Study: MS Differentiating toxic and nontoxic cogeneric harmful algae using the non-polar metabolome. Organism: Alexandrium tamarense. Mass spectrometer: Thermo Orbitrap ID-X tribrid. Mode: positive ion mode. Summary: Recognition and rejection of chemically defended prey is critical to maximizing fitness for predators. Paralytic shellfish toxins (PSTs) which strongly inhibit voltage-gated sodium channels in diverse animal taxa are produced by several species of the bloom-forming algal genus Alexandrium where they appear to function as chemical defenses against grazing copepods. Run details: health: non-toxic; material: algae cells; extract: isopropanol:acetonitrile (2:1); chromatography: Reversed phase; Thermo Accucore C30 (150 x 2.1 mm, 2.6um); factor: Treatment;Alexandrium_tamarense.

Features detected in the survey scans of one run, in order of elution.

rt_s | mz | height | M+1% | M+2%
452 | 937.870 | 3.2e5 | 70 | -
452 | 920.770 | 3.1e5 | - | -
452 | 923.854 | 3.1e5 | 90 | 28
452 | 937.668 | 4.3e5 | 71 | 39
452 | 1407.128 | 2.6e5 | 59 | 43
453 | 1000.833 | 2.2e6 | 72 | 28
453 | 1470.077 | 1.6e6 | 99 | 45
453 | 928.739 | 1.1e6 | 71 | 22
453 | 1444.062 | 1.1e6 | 101 | 54
453 | 944.771 | 1.1e6 | 95 | 40
453 | 894.745 | 9.7e5 | - | -
453 | 864.766 | 5.8e5 | 59 | -
453 | 1559.200 | 2.6e5 | 68 | 85
454 | 1290.405 | 4.7e5 | 80 | 89
454 | 1689.397 | 4.1e5 | 128 | 59
454 | 1467.417 | 4.0e5 | 87 | 65
454 | 1658.161 | 3.9e5 | 152 | 80
454 | 980.770 | 3.3e5 | 44 | -
454 | 1568.991 | 2.9e5 | 102 | 73
454 | 900.797 | 2.8e5 | - | -
454 | 1465.418 | 2.7e5 | - | -
454 | 1501.216 | 7.1e5 | 107 | 62
454 | 1645.340 | 4.6e5 | 64 | -
455 | 1568.306 | 1.2e6 | 113 | 73
455 | 1451.402 | 1.1e6 | 113 | -
455 | 1605.190 | 9.4e5 | 77 | 56
455 | 1563.350 | 7.7e5 | 112 | 62
455 | 846.755 | 7.7e5 | 76 | -
455 | 811.622 | 7.0e5 | 52 | -
455 | 1094.817 | 6.3e5 | 99 | 36
455 | 1694.352 | 5.6e5 | 130 | 66
455 | 1595.006 | 5.2e5 | 116 | 65
455 | 832.739 | 4.7e5 | - | -
455 | 833.743 | 4.0e5 | - | -
455 | 848.734 | 3.5e5 | 46 | -
455 | 1538.184 | 3.2e5 | 120 | 50
455 | 1745.371 | 2.6e5 | - | -
455 | 1618.321 | 9.5e5 | 99 | 66
455 | 1455.400 | 8.3e5 | 48 | -
455 | 904.739 | 8.0e5 | 71 | -
